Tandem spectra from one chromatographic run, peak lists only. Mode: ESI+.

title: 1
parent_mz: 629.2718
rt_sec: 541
productMz: [200.125, 200.150, 211.098, 218.150, 223.098, 231.172, 235.130, 238.140, 244.135, 245.144, 262.145, 263.126, 263.143, 266.137, 267.142, 268.054, 272.122, 288.116, 290.137, 293.173, 308.152, 308.905, 309.150, 312.156, 336.121, 341.215, 349.231, 423.349, 561.467, 569.253, 572.399, 573.396, 626.448, 627.290, 627.437, 629.269]
RelativeIntensity: [4, 4, 9, 3, 4, 3, 6, 3, 4, 3, 4, 3, 4, 19, 4, 3, 3, 3, 3, 9, 10, 3, 3, 3, 3, 4, 3, 3, 3, 3, 7, 4, 6, 3, 7, 100]

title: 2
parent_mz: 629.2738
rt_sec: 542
productMz: [189.132, 199.147, 200.096, 208.144, 209.077, 216.140, 218.152, 221.117, 229.066, 234.147, 246.132, 262.144, 263.124, 265.137, 266.137, 272.127, 277.254, 280.153, 284.152, 290.138, 308.152, 317.203, 324.811, 326.775, 327.155, 357.224, 381.320, 433.282, 456.292, 460.260, 493.019, 543.383, 572.384, 582.560, 612.458, 629.268]
RelativeIntensity: [12, 17, 14, 16, 14, 24, 17, 13, 19, 18, 14, 15, 16, 14, 57, 14, 14, 44, 14, 29, 39, 32, 13, 13, 24, 15, 20, 15, 12, 16, 13, 12, 40, 13, 16, 100]

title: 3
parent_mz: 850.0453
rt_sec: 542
productMz: [213.087, 237.153, 253.189, 264.233, 289.089, 321.199, 336.182, 363.168, 365.253, 417.325, 429.213, 430.361, 505.125, 506.360, 523.389, 543.374, 545.367, 579.390, 583.436, 588.757, 675.985, 685.651, 735.524, 764.552, 781.564, 786.532, 787.523, 808.000, 809.001, 810.015, 846.171, 846.531, 846.611, 847.526, 847.596, 847.660]
RelativeIntensity: [4, 4, 4, 5, 4, 5, 5, 5, 6, 5, 4, 4, 4, 4, 5, 4, 5, 4, 5, 5, 5, 4, 4, 4, 4, 9, 9, 100, 43, 4, 4, 16, 5, 11, 10, 8]

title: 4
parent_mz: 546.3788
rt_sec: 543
productMz: [178.168, 181.089, 183.064, 196.077, 204.097, 209.084, 235.076, 240.122, 241.141, 245.110, 247.136, 267.090, 273.129, 277.138, 279.161, 315.215, 319.246, 330.284, 377.199, 378.201, 395.234, 406.116, 413.057, 413.407, 432.224, 432.273, 434.255, 435.240, 437.211, 488.295, 512.452, 526.452, 532.345, 544.355, 544.401, 546.381]
RelativeIntensity: [5, 6, 5, 5, 7, 14, 4, 5, 5, 3, 4, 4, 5, 4, 4, 5, 4, 4, 4, 6, 4, 3, 4, 4, 13, 4, 24, 6, 7, 6, 4, 12, 4, 14, 6, 100]

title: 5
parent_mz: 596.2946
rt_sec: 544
productMz: [171.115, 187.150, 193.157, 223.174, 225.112, 234.092, 246.125, 250.189, 261.221, 284.060, 285.003, 297.162, 299.194, 309.132, 315.223, 322.205, 325.275, 344.991, 427.276, 441.258, 463.295, 467.289, 497.279, 498.273, 501.297, 545.258, 553.388, 564.233, 576.384, 576.427, 579.556, 593.276, 593.411, 594.273, 594.432, 596.294]
RelativeIntensity: [2, 3, 2, 2, 3, 2, 2, 2, 2, 2, 1, 3, 2, 2, 2, 2, 2, 3, 3, 2, 2, 2, 3, 2, 2, 1, 1, 2, 1, 1, 2, 3, 3, 3, 2, 100]

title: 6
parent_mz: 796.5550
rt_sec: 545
productMz: [184.072, 189.130, 207.995, 239.239, 244.138, 315.265, 345.150, 353.169, 355.147, 360.333, 364.299, 384.156, 387.096, 411.253, 415.225, 467.388, 474.377, 490.336, 526.333, 612.366, 624.780, 626.376, 652.403, 653.414, 654.402, 655.413, 658.420, 736.442, 764.531, 778.552, 779.549, 780.329, 780.550, 788.417, 794.580, 796.544]
RelativeIntensity: [15, 8, 7, 6, 9, 7, 6, 6, 6, 6, 7, 6, 5, 6, 7, 7, 6, 5, 6, 13, 10, 5, 100, 20, 7, 7, 6, 5, 6, 14, 10, 5, 8, 6, 33, 18]

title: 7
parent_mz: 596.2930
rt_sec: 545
productMz: [190.060, 190.996, 191.100, 217.113, 225.044, 238.099, 239.098, 258.144, 259.132, 261.128, 271.180, 277.139, 299.060, 299.186, 302.168, 314.292, 327.277, 327.350, 345.287, 371.028, 391.355, 411.101, 441.207, 448.202, 466.333, 489.197, 497.268, 510.345, 535.398, 562.381, 581.550, 593.263, 593.401, 593.447, 594.428, 596.293]
RelativeIntensity: [8, 7, 11, 11, 9, 11, 9, 9, 7, 7, 8, 9, 7, 11, 7, 7, 13, 7, 20, 13, 8, 9, 10, 9, 7, 9, 15, 8, 9, 8, 7, 10, 12, 9, 9, 100]

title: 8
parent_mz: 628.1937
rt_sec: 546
productMz: [207.034, 223.063, 224.064, 225.044, 226.044, 227.027, 248.133, 266.143, 267.001, 267.997, 268.984, 281.052, 283.031, 285.010, 286.012, 293.174, 297.084, 299.063, 300.059, 301.057, 303.019, 303.050, 339.035, 341.016, 355.068, 356.072, 357.065, 358.064, 359.028, 360.027, 369.188, 371.099, 373.079, 375.075, 429.092, 463.307]
RelativeIntensity: [7, 41, 4, 26, 6, 6, 5, 7, 18, 6, 7, 23, 5, 36, 10, 4, 8, 54, 24, 9, 13, 4, 4, 16, 100, 36, 20, 8, 26, 12, 3, 11, 22, 4, 9, 5]

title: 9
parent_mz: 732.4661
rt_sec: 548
productMz: [177.060, 177.162, 201.133, 205.195, 232.080, 233.086, 243.131, 260.161, 295.084, 304.157, 306.166, 308.196, 327.104, 352.180, 365.174, 366.175, 371.175, 385.217, 448.191, 467.361, 482.303, 490.211, 500.321, 503.357, 521.358, 565.411, 592.530, 612.436, 615.411, 668.394, 672.438, 673.449, 683.712, 716.496, 730.464, 732.465]
RelativeIntensity: [5, 5, 6, 5, 6, 5, 5, 16, 6, 5, 7, 5, 5, 6, 6, 6, 5, 5, 6, 10, 5, 5, 5, 5, 5, 5, 5, 5, 7, 5, 14, 11, 5, 5, 5, 100]

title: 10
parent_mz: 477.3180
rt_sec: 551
productMz: [189.159, 193.048, 239.110, 246.109, 299.074, 313.295, 322.188, 365.193, 366.190, 419.303, 421.335, 439.306, 461.324, 475.297, 477.322]
RelativeIntensity: [24, 8, 12, 14, 15, 13, 7, 49, 12, 26, 8, 11, 16, 17, 100]

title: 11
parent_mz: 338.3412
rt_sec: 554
productMz: [178.183, 180.170, 181.138, 184.001, 193.197, 195.174, 196.175, 212.198, 223.217, 224.132, 224.240, 226.212, 238.230, 241.237, 247.239, 254.111, 254.286, 256.270, 261.289, 267.193, 268.298, 269.267, 270.066, 280.298, 281.311, 294.319, 296.286, 296.333, 303.308, 303.363, 320.335, 321.306, 321.340, 321.393, 335.302, 336.263]
RelativeIntensity: [11, 21, 23, 17, 33, 14, 17, 20, 24, 40, 12, 30, 15, 30, 11, 16, 32, 19, 17, 20, 15, 15, 20, 45, 18, 12, 14, 100, 51, 16, 15, 13, 15, 13, 13, 16]

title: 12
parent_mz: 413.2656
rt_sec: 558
productMz: [171.119, 173.131, 176.146, 177.156, 189.017, 190.010, 190.033, 190.173, 197.130, 198.139, 199.144, 201.150, 203.183, 211.148, 213.166, 214.166, 215.184, 228.174, 231.193, 234.227, 237.997, 241.190, 254.220, 255.210, 266.195, 267.208, 301.140, 302.143, 327.306, 343.333, 353.324, 395.365, 396.372, 397.352, 411.317, 413.262]
RelativeIntensity: [5, 8, 6, 4, 46, 4, 5, 5, 5, 5, 11, 4, 7, 6, 15, 5, 5, 5, 4, 6, 6, 4, 5, 13, 5, 4, 100, 6, 6, 4, 15, 19, 4, 6, 6, 63]

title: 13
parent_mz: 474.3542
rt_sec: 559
productMz: [202.167, 204.102, 231.136, 249.069, 249.097, 250.103, 250.165, 269.090, 303.884, 305.131, 308.106, 329.074, 351.071, 358.317, 360.215, 361.190, 361.221, 362.221, 362.654, 362.746, 363.241, 365.197, 377.129, 389.820, 391.368, 413.260, 436.372, 436.832, 470.072, 472.194, 472.305, 474.361]
RelativeIntensity: [7, 11, 7, 10, 12, 19, 15, 8, 6, 10, 7, 17, 7, 9, 37, 52, 23, 27, 5, 8, 10, 22, 9, 8, 7, 14, 17, 5, 7, 7, 6, 100]

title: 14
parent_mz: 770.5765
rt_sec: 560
productMz: [184.077, 201.165, 232.215, 245.229, 247.236, 260.239, 262.258, 263.259, 272.236, 273.222, 282.279, 290.248, 291.245, 292.261, 300.287, 301.288, 308.258, 309.265, 364.322, 378.333, 393.091, 396.337, 402.342, 406.330, 408.351, 420.346, 421.353, 424.339, 438.365, 439.367, 554.494, 555.496, 572.501, 573.498, 590.523, 600.405]
RelativeIntensity: [35, 17, 13, 16, 15, 13, 14, 14, 26, 58, 45, 100, 22, 18, 29, 14, 49, 23, 54, 14, 12, 14, 19, 20, 16, 93, 36, 14, 35, 15, 13, 14, 51, 19, 36, 13]

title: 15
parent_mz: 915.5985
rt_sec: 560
productMz: [173.139, 175.093, 184.081, 188.100, 235.148, 239.142, 246.904, 259.168, 260.174, 282.172, 283.098, 299.151, 307.197, 346.223, 384.223, 413.262, 417.082, 441.234, 465.366, 491.243, 507.286, 521.357, 543.433, 557.332, 570.266, 582.424, 619.288, 635.072, 653.763, 693.370, 832.591, 834.327, 898.567, 899.633, 912.673, 913.622]
RelativeIntensity: [3, 2, 3, 3, 3, 2, 2, 100, 13, 4, 2, 2, 2, 2, 2, 7, 3, 2, 2, 3, 2, 3, 4, 3, 3, 2, 2, 2, 3, 3, 3, 2, 2, 2, 3, 2]

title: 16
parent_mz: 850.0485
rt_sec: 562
productMz: [208.056, 218.107, 257.956, 299.082, 318.073, 318.174, 335.153, 343.085, 349.233, 355.073, 356.068, 369.158, 406.231, 414.915, 418.195, 459.258, 464.229, 484.234, 504.388, 533.829, 539.406, 566.370, 569.184, 629.546, 657.068, 733.385, 757.347, 764.562, 808.002, 808.996, 810.008, 810.038, 846.654, 847.569, 847.631, 848.480]
RelativeIntensity: [6, 5, 6, 6, 8, 6, 6, 6, 5, 7, 6, 7, 6, 6, 7, 5, 6, 6, 5, 5, 6, 6, 6, 7, 7, 5, 5, 5, 100, 13, 5, 8, 21, 7, 17, 7]

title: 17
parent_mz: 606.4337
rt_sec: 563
productMz: [187.153, 190.126, 194.123, 217.123, 229.201, 234.140, 235.131, 236.134, 258.149, 259.156, 276.157, 277.161, 278.160, 280.114, 296.158, 298.126, 304.156, 319.314, 322.162, 336.194, 354.298, 364.178, 380.330, 388.315, 412.174, 424.341, 434.293, 435.302, 438.345, 448.300, 477.365, 494.306, 527.433, 589.410, 604.424, 606.436]
RelativeIntensity: [24, 15, 14, 58, 14, 14, 44, 13, 59, 13, 100, 23, 16, 14, 15, 16, 13, 12, 22, 31, 13, 15, 15, 14, 15, 18, 43, 16, 14, 18, 18, 41, 16, 15, 14, 50]

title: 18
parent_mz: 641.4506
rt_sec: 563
productMz: [189.116, 202.135, 205.170, 217.188, 223.109, 235.131, 241.161, 247.131, 249.077, 267.083, 271.177, 273.120, 281.141, 282.137, 285.227, 290.197, 297.171, 299.202, 311.292, 318.185, 335.202, 355.222, 363.210, 379.226, 382.279, 403.180, 468.272, 477.325, 478.325, 561.634, 562.296, 581.425, 584.381, 585.480, 600.216, 601.460]
RelativeIntensity: [9, 11, 9, 9, 9, 13, 9, 15, 12, 8, 9, 10, 13, 8, 8, 10, 11, 8, 8, 8, 15, 9, 8, 8, 8, 10, 9, 100, 26, 8, 8, 9, 10, 10, 9, 11]

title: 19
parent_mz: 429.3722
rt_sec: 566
productMz: [173.130, 175.106, 176.153, 183.114, 185.104, 185.130, 187.147, 197.131, 198.149, 199.148, 202.171, 211.151, 214.136, 215.176, 219.172, 225.158, 239.178, 241.197, 243.204, 253.198, 255.177, 261.139, 271.211, 285.255, 287.151, 289.215, 315.307, 338.294, 345.326, 352.311, 354.307, 365.325, 369.320, 393.349, 411.362, 429.375]
RelativeIntensity: [9, 7, 7, 12, 9, 7, 12, 7, 9, 14, 8, 16, 8, 7, 15, 17, 7, 8, 8, 11, 15, 9, 13, 7, 8, 16, 10, 10, 9, 7, 7, 8, 9, 25, 37, 100]

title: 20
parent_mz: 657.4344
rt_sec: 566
productMz: [201.166, 240.092, 247.129, 249.218, 260.172, 263.132, 263.255, 275.147, 277.161, 292.154, 293.159, 293.241, 303.100, 311.156, 320.073, 329.075, 331.089, 333.226, 335.198, 357.251, 359.037, 365.061, 382.262, 401.344, 415.229, 483.371, 497.262, 546.322, 580.242, 584.156, 595.440, 599.448, 615.394, 643.246, 655.414, 657.438]
RelativeIntensity: [13, 11, 23, 10, 13, 11, 15, 13, 14, 30, 9, 9, 12, 12, 11, 11, 21, 10, 11, 12, 9, 12, 10, 12, 9, 10, 10, 10, 9, 11, 12, 12, 13, 10, 21, 100]

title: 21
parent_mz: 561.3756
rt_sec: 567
productMz: [171.124, 210.186, 227.134, 237.115, 238.115, 257.222, 265.252, 273.234, 282.278, 291.192, 310.310, 317.202, 341.129, 375.198, 385.140, 389.223, 389.295, 395.039, 403.199, 417.257, 429.366, 430.372, 445.346, 449.258, 479.236, 483.412, 504.367, 514.329, 527.471, 529.339, 544.384, 544.433, 558.437, 559.377, 559.450, 561.373]
RelativeIntensity: [9, 9, 12, 50, 11, 9, 10, 7, 10, 7, 17, 10, 9, 7, 6, 6, 7, 9, 6, 8, 15, 10, 16, 17, 6, 8, 7, 8, 6, 8, 8, 6, 58, 12, 8, 100]

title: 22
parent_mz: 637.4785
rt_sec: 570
productMz: [177.055, 205.131, 220.079, 223.143, 239.131, 241.151, 251.135, 252.141, 269.150, 270.150, 311.156, 329.175, 333.905, 335.196, 335.266, 337.276, 353.203, 363.266, 364.265, 365.295, 367.179, 381.273, 382.281, 423.282, 424.295, 441.295, 465.337, 484.405, 525.350, 553.424, 554.419, 577.452, 578.454, 581.457, 635.465, 637.477]
RelativeIntensity: [45, 17, 21, 88, 16, 17, 31, 30, 73, 31, 62, 24, 17, 31, 17, 18, 42, 28, 17, 16, 26, 100, 28, 45, 27, 69, 55, 19, 37, 31, 31, 56, 22, 19, 18, 19]

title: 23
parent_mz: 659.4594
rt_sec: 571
productMz: [177.070, 195.116, 221.086, 222.081, 223.150, 224.150, 231.099, 267.214, 269.151, 289.195, 291.158, 306.015, 323.180, 330.396, 334.136, 335.182, 335.274, 353.208, 358.226, 381.270, 382.135, 443.325, 465.330, 466.366, 487.310, 488.321, 495.256, 548.338, 556.152, 577.452, 599.364, 599.441, 600.444, 657.433, 657.511, 659.465]
RelativeIntensity: [10, 13, 14, 10, 23, 16, 11, 10, 13, 10, 13, 11, 10, 11, 14, 12, 19, 23, 10, 12, 11, 26, 33, 11, 15, 11, 12, 14, 9, 39, 11, 95, 49, 18, 10, 100]

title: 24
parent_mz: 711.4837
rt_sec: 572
productMz: [179.102, 203.145, 229.158, 257.227, 258.227, 259.243, 262.254, 263.253, 270.229, 271.239, 272.254, 277.254, 280.263, 293.099, 297.221, 323.265, 325.217, 343.225, 344.233, 402.296, 407.244, 409.375, 485.359, 516.479, 549.390, 565.395, 584.406, 601.452, 602.452, 619.473, 620.468, 647.458, 648.457, 665.479, 666.499, 709.472]
RelativeIntensity: [10, 10, 18, 17, 15, 30, 100, 15, 13, 10, 21, 34, 32, 10, 30, 14, 38, 34, 11, 13, 13, 11, 13, 18, 10, 13, 10, 11, 16, 45, 32, 31, 12, 18, 19, 10]

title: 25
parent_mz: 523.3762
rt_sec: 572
productMz: [405.348, 503.316, 505.364, 506.366, 507.377, 523.379]
RelativeIntensity: [3, 2, 100, 26, 7, 19]

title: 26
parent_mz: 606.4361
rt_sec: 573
productMz: [189.129, 216.140, 217.120, 218.123, 230.156, 235.135, 236.140, 240.076, 244.136, 245.117, 248.132, 258.149, 276.157, 277.168, 278.160, 280.156, 287.165, 295.207, 302.987, 304.154, 305.161, 322.163, 323.167, 339.138, 377.389, 388.287, 389.290, 419.299, 434.245, 434.291, 434.387, 435.292, 436.372, 546.414, 547.427, 606.436]
RelativeIntensity: [3, 6, 6, 3, 6, 3, 2, 3, 2, 3, 2, 3, 34, 5, 3, 4, 2, 2, 2, 21, 4, 100, 19, 2, 2, 7, 3, 2, 3, 17, 2, 5, 2, 5, 2, 13]

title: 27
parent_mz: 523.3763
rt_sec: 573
productMz: [175.149, 177.052, 191.111, 197.117, 251.148, 267.258, 301.064, 303.027, 314.234, 346.972, 352.328, 368.347, 403.240, 404.405, 423.354, 443.277, 445.346, 461.393, 505.367, 505.933, 506.371, 507.383, 521.372, 523.378]
RelativeIntensity: [8, 5, 4, 3, 3, 5, 5, 4, 4, 5, 6, 5, 3, 6, 4, 4, 4, 3, 100, 3, 50, 5, 3, 21]

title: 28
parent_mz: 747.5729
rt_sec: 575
productMz: [184.068, 185.129, 217.161, 220.173, 227.143, 239.089, 241.076, 263.231, 269.236, 307.278, 309.263, 328.285, 369.352, 385.329, 407.300, 446.272, 523.345, 534.963, 546.403, 589.520, 595.425, 603.537, 635.454, 636.452, 647.468, 676.823, 700.352, 702.362, 708.629, 716.303, 739.280, 744.536, 744.670, 745.546, 745.631, 747.572]
RelativeIntensity: [3, 3, 3, 4, 4, 3, 4, 3, 3, 3, 3, 3, 3, 3, 3, 3, 4, 4, 5, 3, 4, 6, 7, 7, 3, 3, 3, 3, 3, 4, 3, 4, 3, 7, 3, 100]

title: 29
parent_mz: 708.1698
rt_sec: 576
productMz: [174.099, 203.135, 223.060, 228.041, 268.991, 281.046, 284.048, 300.055, 307.243, 336.145, 342.027, 345.022, 349.178, 355.069, 356.070, 357.070, 358.062, 359.026, 361.022, 363.027, 373.103, 375.088, 382.329, 432.085, 437.253, 535.483, 541.298, 541.397, 595.170, 596.249, 598.476, 663.473, 705.488, 705.609, 706.479, 708.170]
RelativeIntensity: [13, 11, 30, 11, 10, 11, 15, 21, 11, 13, 13, 16, 16, 13, 37, 40, 28, 17, 11, 17, 18, 12, 15, 16, 13, 11, 12, 11, 12, 10, 10, 11, 13, 13, 16, 100]

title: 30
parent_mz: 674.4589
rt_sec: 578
productMz: [191.179, 213.176, 233.122, 245.224, 270.220, 293.148, 293.170, 294.132, 294.187, 295.144, 296.147, 310.126, 312.150, 319.223, 335.223, 337.074, 350.287, 353.837, 355.223, 368.197, 369.361, 391.281, 391.318, 393.307, 418.242, 421.261, 525.030, 561.321, 576.511, 582.270, 596.447, 615.451, 637.484, 671.448, 672.490, 674.461]
RelativeIntensity: [15, 17, 16, 16, 22, 14, 15, 32, 17, 35, 17, 15, 19, 14, 26, 24, 18, 14, 14, 16, 17, 31, 13, 18, 17, 24, 15, 13, 35, 13, 16, 14, 16, 50, 17, 100]

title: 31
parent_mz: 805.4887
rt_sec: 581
productMz: [159.078, 175.158, 189.090, 219.103, 241.094, 241.160, 291.086, 304.111, 305.177, 309.101, 309.132, 312.117, 384.200, 390.206, 415.175, 416.174, 417.175, 423.314, 463.363, 471.237, 472.235, 527.302, 528.302, 529.306, 530.327, 563.233, 565.243, 619.285, 620.289, 620.319, 675.353, 731.405, 731.446, 732.440, 748.499, 750.533]
RelativeIntensity: [5, 5, 5, 7, 5, 5, 5, 6, 5, 6, 5, 6, 5, 6, 100, 25, 6, 5, 6, 76, 17, 61, 28, 8, 5, 26, 7, 21, 6, 6, 14, 7, 6, 7, 5, 5]

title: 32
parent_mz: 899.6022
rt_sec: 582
productMz: [212.022, 219.174, 231.192, 259.183, 341.154, 425.322, 429.340, 432.287, 441.533, 528.221, 529.252, 538.306, 545.219, 546.220, 554.395, 562.221, 563.220, 573.232, 574.209, 575.272, 599.495, 605.240, 605.541, 606.242, 607.250, 622.248, 623.251, 624.252, 661.309, 839.565, 840.551, 842.590, 874.533, 883.551, 885.564, 899.600]
RelativeIntensity: [3, 20, 3, 4, 2, 2, 2, 3, 2, 4, 4, 2, 14, 5, 3, 2, 2, 3, 2, 7, 4, 100, 3, 32, 6, 11, 36, 10, 4, 3, 3, 2, 3, 3, 3, 74]

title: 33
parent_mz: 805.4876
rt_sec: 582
productMz: [219.116, 255.178, 311.108, 316.160, 317.211, 326.135, 352.197, 356.345, 408.334, 412.115, 415.174, 416.173, 429.346, 454.358, 459.304, 471.236, 472.238, 512.408, 517.283, 527.301, 528.312, 529.311, 548.395, 553.454, 564.195, 619.284, 620.301, 634.454, 636.456, 675.366, 691.414, 732.409, 751.605, 762.505, 786.585, 803.550]
RelativeIntensity: [14, 13, 13, 20, 12, 13, 14, 15, 12, 20, 92, 12, 14, 26, 15, 100, 14, 12, 13, 60, 27, 16, 13, 12, 17, 28, 12, 12, 14, 19, 17, 15, 14, 17, 13, 16]

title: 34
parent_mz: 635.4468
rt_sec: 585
productMz: [176.077, 177.119, 219.211, 230.148, 241.185, 243.208, 250.249, 278.131, 289.176, 297.070, 315.204, 331.213, 343.125, 346.173, 371.108, 381.213, 382.257, 409.181, 410.186, 421.336, 438.190, 441.299, 459.271, 464.276, 471.383, 493.403, 505.344, 521.305, 522.316, 523.323, 575.327, 595.433, 632.699, 633.361, 633.435, 635.447]
RelativeIntensity: [7, 7, 5, 8, 5, 8, 8, 5, 5, 6, 9, 7, 5, 6, 6, 5, 7, 6, 5, 5, 9, 8, 5, 5, 6, 6, 5, 25, 9, 26, 6, 5, 5, 6, 100, 85]

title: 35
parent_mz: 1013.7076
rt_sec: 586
productMz: [221.162, 223.171, 257.225, 258.230, 259.238, 269.228, 303.241, 363.253, 380.332, 383.295, 445.175, 477.372, 478.370, 489.378, 537.387, 559.455, 560.460, 561.469, 562.480, 583.401, 584.401, 605.456, 606.463, 619.467, 620.466, 627.432, 629.456, 647.474, 663.462, 665.480, 666.489, 667.483, 673.438, 921.708, 967.745, 968.718]
RelativeIntensity: [10, 11, 20, 13, 24, 22, 31, 13, 10, 22, 11, 45, 12, 11, 12, 100, 45, 19, 12, 22, 28, 91, 41, 20, 20, 12, 16, 24, 16, 74, 54, 26, 12, 26, 21, 10]

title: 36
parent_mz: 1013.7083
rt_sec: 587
productMz: [175.076, 236.010, 246.190, 257.229, 259.243, 279.233, 303.233, 313.220, 315.224, 337.286, 345.243, 429.093, 559.448, 560.452, 561.461, 569.497, 601.477, 603.458, 605.458, 619.475, 620.482, 647.458, 648.466, 655.304, 665.471, 666.481, 875.695, 903.680, 921.732, 949.702, 967.667, 968.703, 1010.653, 1010.730, 1011.661, 1013.702]
RelativeIntensity: [18, 21, 18, 56, 40, 33, 50, 20, 21, 18, 19, 22, 85, 36, 25, 21, 20, 18, 60, 64, 18, 48, 21, 23, 100, 76, 27, 29, 18, 23, 17, 23, 26, 19, 25, 19]

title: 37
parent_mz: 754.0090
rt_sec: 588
productMz: [203.139, 233.173, 245.106, 250.123, 285.199, 334.159, 349.240, 349.955, 350.149, 378.342, 382.244, 389.241, 400.228, 401.286, 429.173, 462.273, 467.419, 476.288, 482.360, 557.515, 559.548, 570.505, 584.348, 602.446, 602.510, 603.444, 604.411, 605.428, 615.160, 621.443, 707.450, 710.265, 712.955, 721.551, 750.570, 751.640]
RelativeIntensity: [19, 38, 18, 18, 22, 33, 23, 21, 18, 18, 21, 17, 19, 19, 22, 22, 20, 21, 21, 38, 28, 19, 32, 100, 18, 63, 18, 35, 24, 19, 30, 24, 27, 22, 24, 18]

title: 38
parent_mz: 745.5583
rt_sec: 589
productMz: [180.038, 187.178, 195.076, 197.078, 221.041, 223.004, 241.068, 251.127, 257.073, 261.160, 265.247, 266.828, 270.205, 284.829, 285.171, 291.195, 319.072, 337.216, 373.112, 400.997, 437.025, 453.185, 459.349, 498.759, 516.232, 519.305, 560.392, 591.386, 592.459, 601.552, 632.326, 633.441, 634.433, 693.508, 743.521, 745.553]
RelativeIntensity: [6, 6, 9, 10, 6, 6, 7, 9, 6, 6, 7, 6, 7, 6, 8, 6, 6, 6, 7, 6, 7, 8, 6, 7, 6, 6, 6, 6, 7, 6, 7, 19, 10, 6, 12, 100]

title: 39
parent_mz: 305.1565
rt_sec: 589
productMz: [193.155, 202.138, 207.013, 210.090, 217.884, 230.887, 231.139, 245.141, 249.150, 263.057, 303.169, 305.155]
RelativeIntensity: [13, 15, 11, 11, 8, 15, 14, 16, 8, 10, 16, 100]

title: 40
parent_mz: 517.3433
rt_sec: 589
productMz: [216.068, 220.202, 247.121, 251.047, 252.047, 271.044, 299.066, 307.106, 308.112, 325.134, 363.172, 364.176, 365.195, 377.191, 381.178, 383.174, 407.242, 419.232, 420.237, 457.065, 493.255, 515.544]
RelativeIntensity: [2, 2, 2, 28, 4, 3, 3, 46, 11, 4, 100, 5, 3, 3, 3, 3, 2, 8, 5, 3, 4, 2]

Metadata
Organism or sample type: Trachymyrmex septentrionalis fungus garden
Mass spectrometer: maXis
Sample: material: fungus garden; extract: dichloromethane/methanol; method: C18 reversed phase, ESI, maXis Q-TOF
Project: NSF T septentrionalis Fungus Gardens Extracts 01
